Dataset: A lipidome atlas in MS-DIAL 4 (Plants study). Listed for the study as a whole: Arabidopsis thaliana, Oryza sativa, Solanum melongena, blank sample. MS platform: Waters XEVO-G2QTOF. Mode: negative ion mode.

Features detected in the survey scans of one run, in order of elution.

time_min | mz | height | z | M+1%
6.72 | 112.9866 | 2.7e2 | - | -
6.72 | 793.4326 | 2.7e2 | - | -
6.72 | 692.4404 | 2.5e2 | - | -
6.72 | 870.6238 | 5.7e2 | 1 | 44
6.72 | 879.6748 | 3.7e2 | - | -
6.72 | 670.4615 | 3.4e2 | - | -
6.72 | 699.4983 | 2.5e2 | - | -
6.73 | 696.4717 | 6.0e2 | - | -
6.73 | 197.8095 | 5.9e2 | - | -
6.73 | 127.0531 | 3.2e2 | - | -
6.74 | 697.4857 | 5.3e2 | - | -
6.74 | 1085.7936 | 6.5e2 | 1 | 48
6.75 | 150.0666 | 2.8e2 | - | -
6.75 | 672.4658 | 6.7e2 | 1 | 56
6.75 | 1075.7722 | 3.6e2 | - | -
6.75 | 123.0570 | 3.0e2 | - | -
6.75 | 110.0346 | 3.1e2 | - | -
6.76 | 134.0376 | 4.2e2 | - | -
6.76 | 913.7108 | 3.5e2 | - | -
6.76 | 1070.7703 | 4.8e2 | - | -
6.76 | 1043.7488 | 4.4e2 | - | -
6.76 | 120.0529 | 3.0e2 | - | -
6.76 | 200.8549 | 2.7e2 | - | -
6.77 | 1077.7746 | 2.5e2 | - | -
6.77 | 1075.7600 | 6.4e2 | - | -
6.77 | 144.8844 | 4.1e2 | - | -
6.77 | 144.9258 | 2.9e2 | - | -
6.77 | 1071.7599 | 2.7e2 | - | -
6.77 | 162.8929 | 2.6e2 | - | -
6.78 | 1086.7916 | 5.6e2 | - | -
6.78 | 148.0513 | 3.8e2 | - | -
6.78 | 1046.7900 | 2.7e2 | - | -
6.78 | 124.0523 | 5.0e2 | - | -
6.78 | 219.8448 | 3.1e2 | - | -
6.78 | 628.5592 | 3.1e2 | - | -
6.78 | 621.5886 | 2.5e2 | - | -
6.78 | 195.8100 | 3.7e2 | - | -
6.78 | 1128.7345 | 2.9e2 | - | -
6.79 | 197.8102 | 4.8e2 | - | -
6.79 | 1106.7488 | 3.1e2 | - | -
6.79 | 187.9423 | 4.6e2 | - | -
6.80 | 1085.7945 | 6.3e2 | - | -
6.80 | 938.5277 | 3.7e2 | - | -
6.80 | 627.5601 | 3.2e2 | - | -
6.80 | 112.9876 | 2.4e2 | - | -
6.80 | 697.4837 | 6.1e2 | 1 | 40
6.80 | 144.9231 | 3.9e2 | - | -
6.80 | 245.9419 | 3.7e2 | - | -
6.80 | 1087.7922 | 2.5e2 | - | -
6.81 | 197.8067 | 6.0e2 | - | -
6.81 | 850.6030 | 4.1e2 | - | -
6.81 | 1075.7728 | 3.1e2 | - | -
6.81 | 200.8570 | 2.8e2 | - | -
6.81 | 150.0640 | 2.8e2 | - | -
6.81 | 102.9302 | 2.7e2 | - | -
6.82 | 1443.9275 | 7.2e2 | - | -
6.82 | 758.4744 | 3.0e2 | - | -
6.82 | 134.8952 | 2.8e2 | - | -
6.82 | 1468.9351 | 2.5e2 | - | -
6.82 | 1086.7865 | 4.5e2 | - | -
6.82 | 763.5976 | 2.4e2 | - | -
6.83 | 1447.9512 | 7.3e2 | 1 | 48
6.83 | 219.8475 | 6.7e2 | - | -
6.83 | 142.8816 | 3.5e2 | - | -
6.83 | 937.5459 | 3.5e2 | - | -
6.83 | 694.4652 | 3.2e2 | - | -
6.85 | 870.6321 | 5.6e2 | - | -
6.85 | 245.9523 | 5.2e2 | - | -
6.85 | 144.8808 | 5.0e2 | - | -
6.85 | 136.0510 | 4.5e2 | - | -
6.85 | 156.9826 | 3.3e2 | - | -
6.85 | 1009.7795 | 2.8e2 | - | -
6.86 | 231.9300 | 4.6e2 | - | -
6.86 | 673.4799 | 4.2e2 | - | -
6.86 | 769.4354 | 2.4e2 | - | -
6.86 | 1069.7590 | 2.7e2 | - | -
6.86 | 120.0585 | 2.6e2 | - | -
6.87 | 150.0632 | 3.1e2 | - | -
6.87 | 187.9431 | 5.6e2 | - | -
6.88 | 255.8226 | 3.0e2 | - | -
6.88 | 1101.7894 | 2.8e2 | 1 | 97
6.88 | 199.8071 | 5.6e2 | - | -
6.88 | 1149.7583 | 3.5e2 | 1 | 82
6.88 | 1096.7966 | 3.4e2 | 1 | 71
6.88 | 758.4516 | 2.7e2 | - | -
6.89 | 1025.7399 | 7.3e2 | - | -
6.89 | 146.8788 | 3.2e2 | - | -
6.90 | 697.4745 | 7.2e2 | - | -
6.91 | 134.8905 | 2.9e2 | - | -
6.91 | 756.4308 | 2.8e2 | - | -
6.91 | 200.8599 | 2.6e2 | - | -
6.91 | 201.9563 | 2.5e2 | - | -
6.92 | 195.8090 | 5.5e2 | - | -
6.92 | 627.4173 | 3.8e2 | - | -
6.92 | 694.4614 | 3.3e2 | - | -
6.92 | 1053.7679 | 4.6e2 | - | -
6.92 | 219.8444 | 3.2e2 | - | -
6.92 | 640.3246 | 3.0e2 | - | -
6.93 | 959.9773 | 4.5e2 | - | -
6.93 | 1059.8030 | 4.2e2 | - | -
6.93 | 642.3247 | 3.8e2 | - | -
6.93 | 1113.7373 | 3.5e2 | - | -
6.93 | 547.4628 | 2.7e2 | - | -
6.94 | 142.8813 | 5.3e2 | - | -
6.94 | 809.6004 | 4.7e2 | 1 | 46
6.94 | 231.9333 | 4.1e2 | - | -
6.94 | 696.6185 | 3.9e2 | - | -
6.94 | 960.9636 | 2.8e2 | - | -
6.94 | 667.4163 | 2.6e2 | - | -
6.95 | 150.0689 | 4.3e2 | - | -
6.95 | 125.0356 | 4.1e2 | - | -
6.96 | 199.8036 | 4.0e2 | - | -
6.96 | 1054.7736 | 3.8e2 | - | -
6.96 | 148.0548 | 3.4e2 | - | -
6.96 | 134.8961 | 3.2e2 | - | -
6.97 | 697.4813 | 6.7e2 | 1 | 36
6.97 | 195.8112 | 4.4e2 | - | -
6.97 | 1079.7814 | 3.6e2 | - | -
6.97 | 694.4502 | 3.1e2 | - | -
6.98 | 134.0357 | 3.3e2 | - | -
6.98 | 1176.7807 | 2.7e2 | - | -
6.98 | 699.4970 | 2.5e2 | - | -
6.98 | 672.4692 | 7.1e2 | - | -
6.98 | 865.6223 | 2.6e2 | - | -
6.98 | 245.9454 | 2.5e2 | - | -
6.99 | 123.0547 | 5.7e2 | - | -
6.99 | 695.6122 | 3.3e2 | - | -
6.99 | 231.9297 | 2.8e2 | - | -
6.99 | 219.8468 | 2.8e2 | - | -
6.99 | 257.8150 | 2.7e2 | - | -
7.00 | 255.8196 | 3.1e2 | - | -
7.00 | 1078.7921 | 2.8e2 | - | -
7.00 | 673.4806 | 5.1e2 | - | -
7.00 | 137.0334 | 3.1e2 | - | -
7.00 | 137.0094 | 2.7e2 | - | -
7.01 | 670.4547 | 6.5e2 | - | -
7.01 | 110.0425 | 3.9e2 | - | -
7.01 | 1088.8062 | 3.8e2 | - | -
7.01 | 691.4387 | 3.7e2 | - | -
7.01 | 116.9277 | 2.5e2 | - | -
7.02 | 1087.7979 | 5.6e2 | - | -
7.02 | 882.6969 | 2.9e2 | - | -
7.02 | 694.4513 | 6.2e2 | - | -
7.02 | 257.8202 | 5.0e2 | - | -
7.02 | 219.8436 | 2.9e2 | - | -
7.02 | 322.7138 | 2.4e2 | - | -
7.03 | 102.9314 | 3.6e2 | - | -
7.03 | 150.0663 | 3.0e2 | - | -
7.03 | 106.0393 | 5.5e2 | - | -
7.03 | 101.9334 | 4.8e2 | - | -
7.03 | 901.7093 | 3.4e2 | - | -
7.03 | 882.7113 | 2.8e2 | - | -
7.04 | 1088.7912 | 2.9e2 | 1 | 59
7.04 | 657.5514 | 4.8e2 | - | -
7.04 | 136.0523 | 3.5e2 | - | -
7.04 | 112.9950 | 2.5e2 | - | -
7.05 | 901.7201 | 2.8e2 | - | -
7.05 | 870.6179 | 4.1e2 | - | -
7.05 | 937.5379 | 4.0e2 | - | -
7.05 | 127.0508 | 3.4e2 | - | -
7.05 | 913.7120 | 3.2e2 | - | -
7.05 | 479.4787 | 2.5e2 | - | -
7.05 | 1450.9844 | 2.5e2 | - | -
7.05 | 1449.9543 | 5.0e2 | - | -
7.06 | 245.9483 | 3.6e2 | - | -
7.06 | 134.8940 | 2.6e2 | - | -
7.06 | 159.9768 | 6.5e2 | - | -
7.06 | 221.8429 | 4.3e2 | - | -
7.06 | 110.0386 | 3.6e2 | - | -
7.06 | 136.0484 | 2.9e2 | - | -
7.06 | 146.9270 | 2.6e2 | - | -
7.07 | 691.4325 | 3.2e2 | - | -
7.07 | 199.8055 | 2.6e2 | - | -
7.07 | 156.8920 | 2.8e2 | - | -
7.07 | 146.8778 | 2.5e2 | - | -
7.08 | 124.0511 | 7.0e2 | - | -
7.08 | 485.2830 | 2.8e2 | - | -
7.08 | 187.9388 | 5.2e2 | - | -
7.08 | 107.0269 | 4.5e2 | - | -
7.09 | 913.7221 | 2.7e2 | - | -
7.09 | 257.8175 | 3.9e2 | - | -
7.10 | 697.4867 | 5.4e2 | - | -
7.10 | 160.9724 | 3.9e2 | - | -
7.10 | 734.4587 | 2.7e2 | - | -
7.10 | 673.4718 | 3.8e2 | - | -
7.11 | 938.5340 | 4.4e2 | 1 | 56
7.11 | 120.0529 | 3.5e2 | - | -
7.11 | 136.0522 | 3.1e2 | - | -
7.11 | 110.0333 | 2.4e2 | - | -
7.11 | 937.5226 | 3.8e2 | - | -
7.11 | 127.0512 | 2.8e2 | - | -
7.12 | 784.5884 | 5.0e2 | - | -
7.12 | 101.9372 | 3.8e2 | - | -
7.12 | 121.0346 | 3.0e2 | - | -
7.12 | 322.7153 | 2.4e2 | - | -
7.12 | 937.5415 | 5.6e2 | - | -
7.13 | 775.5202 | 6.2e2 | 1 | 73
7.13 | 1152.7676 | 5.9e2 | - | -
7.13 | 678.5348 | 3.4e2 | 1 | 42
7.13 | 148.0517 | 3.3e2 | - | -
7.13 | 162.8929 | 2.9e2 | - | -
7.13 | 231.9265 | 2.8e2 | - | -
7.13 | 1029.7612 | 6.4e2 | - | -
7.13 | 144.8801 | 3.4e2 | - | -
7.14 | 134.8956 | 2.9e2 | - | -
7.14 | 570.5641 | 4.7e2 | - | -
7.14 | 123.0541 | 4.4e2 | - | -
7.14 | 1055.7761 | 4.4e2 | - | -
7.14 | 785.5818 | 3.4e2 | - | -
7.14 | 1470.9673 | 2.5e2 | - | -
7.14 | 1445.9654 | 4.4e2 | - | -
7.14 | 144.9229 | 3.7e2 | - | -
7.14 | 1076.7996 | 3.4e2 | - | -
7.14 | 245.9473 | 3.0e2 | - | -
7.15 | 1151.7650 | 5.6e2 | - | -
7.15 | 150.0668 | 2.9e2 | - | -
7.15 | 1030.7586 | 4.3e2 | - | -
7.15 | 699.5740 | 2.9e2 | - | -
7.16 | 783.5843 | 3.9e2 | - | -
7.16 | 694.4548 | 3.8e2 | - | -
7.16 | 1090.7473 | 3.5e2 | 1 | 35
7.16 | 485.2845 | 3.1e2 | - | -
7.16 | 136.0542 | 3.0e2 | - | -
7.16 | 1105.7728 | 6.6e2 | - | -
7.16 | 916.7279 | 3.2e2 | - | -
7.16 | 102.9293 | 2.6e2 | - | -
7.16 | 201.9581 | 2.5e2 | - | -
7.16 | 1443.9340 | 2.6e2 | - | -
7.16 | 793.4417 | 2.6e2 | - | -
7.17 | 937.5489 | 3.3e2 | - | -
7.17 | 691.4262 | 3.1e2 | - | -
7.17 | 1055.7888 | 6.0e2 | 1 | 41
7.18 | 148.0514 | 3.9e2 | - | -
7.18 | 1035.8032 | 3.3e2 | - | -
7.18 | 221.8427 | 2.8e2 | - | -
7.18 | 187.9418 | 3.9e2 | - | -
7.18 | 915.7249 | 3.2e2 | - | -
7.19 | 197.8087 | 5.7e2 | - | -
7.19 | 101.9337 | 4.9e2 | - | -
7.19 | 134.0341 | 4.6e2 | - | -
7.19 | 756.4532 | 2.5e2 | - | -
7.19 | 698.4896 | 2.8e2 | - | -
7.20 | 195.8086 | 5.2e2 | - | -
7.20 | 670.4527 | 4.9e2 | - | -
7.21 | 231.9262 | 3.0e2 | - | -
7.21 | 150.0660 | 3.7e2 | - | -
7.21 | 762.6036 | 2.7e2 | - | -
7.21 | 136.0507 | 5.3e2 | - | -
7.21 | 219.8453 | 4.4e2 | - | -
7.22 | 1055.7730 | 6.0e2 | - | -
7.22 | 785.6020 | 4.8e2 | - | -
7.22 | 494.5068 | 4.0e2 | - | -
7.22 | 125.0338 | 3.8e2 | - | -
7.22 | 110.0372 | 3.3e2 | - | -
7.22 | 1080.7882 | 2.9e2 | - | -
7.22 | 796.6308 | 6.5e2 | - | -
7.22 | 1115.7755 | 2.8e2 | 1 | 81
7.22 | 485.2789 | 2.5e2 | - | -
7.23 | 106.0407 | 4.1e2 | - | -
7.23 | 245.9501 | 3.9e2 | - | -
7.23 | 697.4838 | 5.6e2 | - | -
7.23 | 137.0098 | 4.1e2 | - | -
7.23 | 142.8817 | 4.1e2 | - | -
7.23 | 1446.9516 | 3.5e2 | - | -
7.24 | 794.6093 | 3.3e2 | - | -
7.24 | 1448.9476 | 7.3e2 | - | -
7.24 | 231.9329 | 4.0e2 | - | -
7.24 | 787.6045 | 2.6e2 | - | -
7.25 | 673.4695 | 5.1e2 | - | -
7.25 | 786.6065 | 3.2e2 | - | -
7.26 | 127.0529 | 2.8e2 | - | -
7.26 | 150.0694 | 2.5e2 | - | -
7.26 | 734.4617 | 2.6e2 | - | -
7.26 | 199.8038 | 2.5e2 | - | -
7.27 | 937.5244 | 6.7e2 | - | -
7.27 | 796.6340 | 3.7e2 | - | -
7.27 | 1065.8217 | 3.3e2 | - | -
7.27 | 159.8903 | 2.6e2 | - | -
7.28 | 187.9404 | 3.8e2 | - | -
7.28 | 200.8569 | 3.0e2 | - | -
7.29 | 1450.9823 | 4.4e2 | - | -
7.29 | 231.9339 | 4.3e2 | - | -
7.29 | 1061.8297 | 2.8e2 | - | -
7.29 | 134.0375 | 2.6e2 | - | -
7.29 | 137.0300 | 2.5e2 | - | -
7.29 | 136.0442 | 5.0e2 | - | -
7.29 | 257.8191 | 3.5e2 | - | -
7.29 | 144.9259 | 2.9e2 | - | -
7.29 | 125.0384 | 2.5e2 | - | -
7.29 | 245.9467 | 3.6e2 | - | -
7.29 | 1471.9563 | 3.1e2 | - | -
7.30 | 937.5436 | 4.8e2 | - | -
7.30 | 1089.8303 | 6.7e2 | 1 | 43
7.31 | 124.0517 | 4.5e2 | - | -
7.31 | 116.9266 | 3.4e2 | - | -
7.31 | 694.4603 | 2.8e2 | - | -
7.32 | 1090.8102 | 4.2e2 | - | -
7.32 | 1449.9779 | 5.6e2 | - | -
7.32 | 818.5846 | 5.5e2 | - | -
7.32 | 113.0006 | 3.2e2 | - | -
7.32 | 127.0491 | 3.0e2 | - | -
7.33 | 1089.8106 | 3.3e2 | - | -
7.33 | 110.0373 | 2.8e2 | - | -
7.33 | 255.8202 | 2.8e2 | - | -
7.33 | 941.7392 | 2.7e2 | - | -
7.34 | 673.4760 | 3.7e2 | - | -
7.34 | 134.0343 | 3.3e2 | - | -
7.35 | 136.0533 | 5.0e2 | - | -
7.35 | 698.4809 | 2.6e2 | - | -
7.35 | 195.8123 | 4.7e2 | - | -
7.35 | 159.9738 | 3.8e2 | - | -
7.36 | 1449.9629 | 4.4e2 | - | -
7.36 | 106.0403 | 3.9e2 | - | -
7.36 | 121.0353 | 3.2e2 | - | -
7.36 | 756.4451 | 3.2e2 | - | -
7.36 | 320.7174 | 2.8e2 | - | -
7.37 | 694.4452 | 3.4e2 | - | -
7.37 | 160.9750 | 2.9e2 | - | -
7.37 | 245.9484 | 2.8e2 | - | -
7.37 | 130.0420 | 2.6e2 | - | -
7.38 | 793.4312 | 3.4e2 | - | -
7.38 | 322.7181 | 2.4e2 | - | -
7.38 | 159.9782 | 6.7e2 | - | -
7.38 | 144.9224 | 4.5e2 | - | -
7.38 | 136.0495 | 3.6e2 | - | -
7.38 | 691.4232 | 3.1e2 | - | -
7.38 | 258.9048 | 2.5e2 | - | -
7.38 | 696.4717 | 5.8e2 | - | -
7.38 | 691.4432 | 4.1e2 | - | -
7.38 | 182.8369 | 3.0e2 | - | -
7.39 | 1449.9750 | 4.9e2 | - | -
7.39 | 255.8196 | 3.4e2 | - | -
7.39 | 231.9324 | 3.0e2 | - | -
7.39 | 485.2792 | 2.6e2 | - | -
7.40 | 159.9746 | 7.1e2 | - | -
7.40 | 115.9218 | 3.0e2 | - | -
7.40 | 938.5474 | 2.6e2 | - | -
7.40 | 672.4686 | 6.6e2 | - | -
7.40 | 1029.7750 | 3.5e2 | - | -
7.40 | 257.8192 | 5.3e2 | - | -
7.40 | 1448.9752 | 3.5e2 | - | -
7.40 | 148.0514 | 3.0e2 | - | -
7.41 | 697.4713 | 5.9e2 | - | -
7.41 | 110.0376 | 3.2e2 | - | -
7.41 | 136.0524 | 3.2e2 | - | -
7.41 | 204.9410 | 2.9e2 | - | -
7.42 | 937.5362 | 5.8e2 | - | -
7.42 | 1057.8017 | 4.8e2 | - | -
7.42 | 255.8255 | 3.6e2 | - | -
7.42 | 134.8953 | 2.9e2 | - | -
7.43 | 1030.7696 | 5.0e2 | - | -
7.43 | 1029.7636 | 4.4e2 | - | -
7.44 | 544.5066 | 4.3e2 | - | -
7.44 | 245.9494 | 2.7e2 | - | -
7.45 | 187.9427 | 5.3e2 | - | -
7.45 | 543.4964 | 4.1e2 | - | -
7.45 | 1447.9623 | 2.7e2 | - | -
7.46 | 197.8078 | 6.1e2 | - | -
7.46 | 1056.7843 | 4.2e2 | 1 | 67
7.47 | 195.8114 | 5.4e2 | - | -
7.47 | 101.9327 | 3.5e2 | - | -
7.47 | 144.9240 | 2.9e2 | - | -
7.47 | 127.0527 | 2.5e2 | - | -
7.47 | 553.5206 | 6.5e2 | - | -
7.47 | 694.4538 | 4.1e2 | - | -
7.47 | 322.7154 | 2.8e2 | - | -
7.47 | 698.4785 | 2.7e2 | - | -
7.47 | 120.0563 | 2.5e2 | - | -
7.48 | 219.8430 | 5.6e2 | - | -
7.48 | 257.8208 | 4.8e2 | - | -
7.48 | 938.5393 | 3.9e2 | 1 | 55
7.48 | 142.8847 | 3.4e2 | - | -
7.48 | 243.9516 | 2.8e2 | - | -
7.49 | 672.4634 | 6.9e2 | - | -
7.49 | 221.8443 | 4.2e2 | - | -
7.49 | 942.7497 | 3.7e2 | 1 | 35
7.50 | 696.4691 | 6.4e2 | - | -
7.50 | 929.7504 | 4.3e2 | - | -
7.50 | 137.0325 | 3.6e2 | - | -
7.50 | 110.0368 | 6.3e2 | - | -
7.50 | 112.9974 | 2.9e2 | - | -
7.51 | 231.9328 | 4.2e2 | - | -
7.51 | 123.0561 | 4.3e2 | - | -
7.51 | 1447.9385 | 3.7e2 | - | -
7.51 | 1450.9770 | 2.9e2 | - | -
7.52 | 938.5396 | 3.1e2 | - | -
7.52 | 245.9486 | 3.0e2 | - | -
7.53 | 107.0276 | 2.6e2 | - | -
7.53 | 1055.7866 | 4.2e2 | - | -
7.54 | 937.5344 | 7.0e2 | - | -
7.54 | 692.4291 | 2.9e2 | - | -
7.54 | 146.9246 | 2.5e2 | - | -
7.55 | 221.8405 | 3.0e2 | - | -
7.55 | 134.0378 | 2.8e2 | - | -
7.55 | 148.0512 | 2.9e2 | - | -
7.55 | 670.4576 | 5.0e2 | - | -
7.55 | 136.0489 | 4.1e2 | - | -
7.55 | 673.4702 | 3.7e2 | - | -
7.56 | 231.9300 | 4.1e2 | - | -
7.56 | 137.0270 | 3.7e2 | - | -
